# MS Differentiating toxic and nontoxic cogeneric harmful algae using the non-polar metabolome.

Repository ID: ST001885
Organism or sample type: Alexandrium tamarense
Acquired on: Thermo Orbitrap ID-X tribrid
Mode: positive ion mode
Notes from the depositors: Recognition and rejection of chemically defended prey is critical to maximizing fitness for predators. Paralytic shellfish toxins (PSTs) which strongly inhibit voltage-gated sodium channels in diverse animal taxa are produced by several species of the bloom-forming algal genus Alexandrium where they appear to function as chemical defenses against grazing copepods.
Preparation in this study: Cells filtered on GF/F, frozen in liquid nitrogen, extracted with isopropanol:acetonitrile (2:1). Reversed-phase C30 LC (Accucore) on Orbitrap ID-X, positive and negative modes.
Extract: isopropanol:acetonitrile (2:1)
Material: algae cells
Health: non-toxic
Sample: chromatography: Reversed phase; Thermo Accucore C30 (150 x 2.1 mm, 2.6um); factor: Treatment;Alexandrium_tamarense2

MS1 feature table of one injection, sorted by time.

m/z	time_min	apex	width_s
748.549	3.65	2.0e6	4
1078.835	3.65	1.4e6	3
635.509	3.65	1.0e6	3
747.502	3.65	8.8e5	4
1077.803	3.66	1.5e6	3
698.536	3.66	1.0e6	8
1182.894	3.66	9.6e5	2
1187.850	3.66	8.4e5	3
347.222	3.66	7.7e5	8
1177.829	3.66	7.0e5	3
966.682	3.67	2.9e6	3
1094.830	3.67	2.4e6	4
698.499	3.67	1.9e6	3
571.380	3.67	7.6e5	5
758.614	3.67	7.0e5	4
635.467	3.68	2.0e6	4
620.489	3.68	1.6e6	9
333.242	3.68	9.1e5	3
801.606	3.68	8.4e5	3
1203.845	3.68	3.7e6	3
1198.889	3.68	3.7e6	3
680.525	3.68	3.6e6	4
786.625	3.68	2.3e6	3
591.440	3.68	1.9e6	4
940.687	3.69	2.4e6	7
956.631	3.69	1.5e6	4
914.620	3.69	1.1e6	4
585.359	3.69	9.7e5	3
616.494	3.69	7.1e5	3
1227.845	3.70	3.8e6	3
1222.889	3.70	2.5e6	3
692.567	3.70	1.2e6	3
669.449	3.70	9.0e5	4
700.551	3.71	1.3e6	14
624.593	3.71	1.1e6	7
688.491	3.71	8.4e5	4
924.693	3.72	2.0e6	7
674.536	3.72	1.4e6	11
697.423	3.72	1.0e6	4
640.588	3.72	8.7e5	4
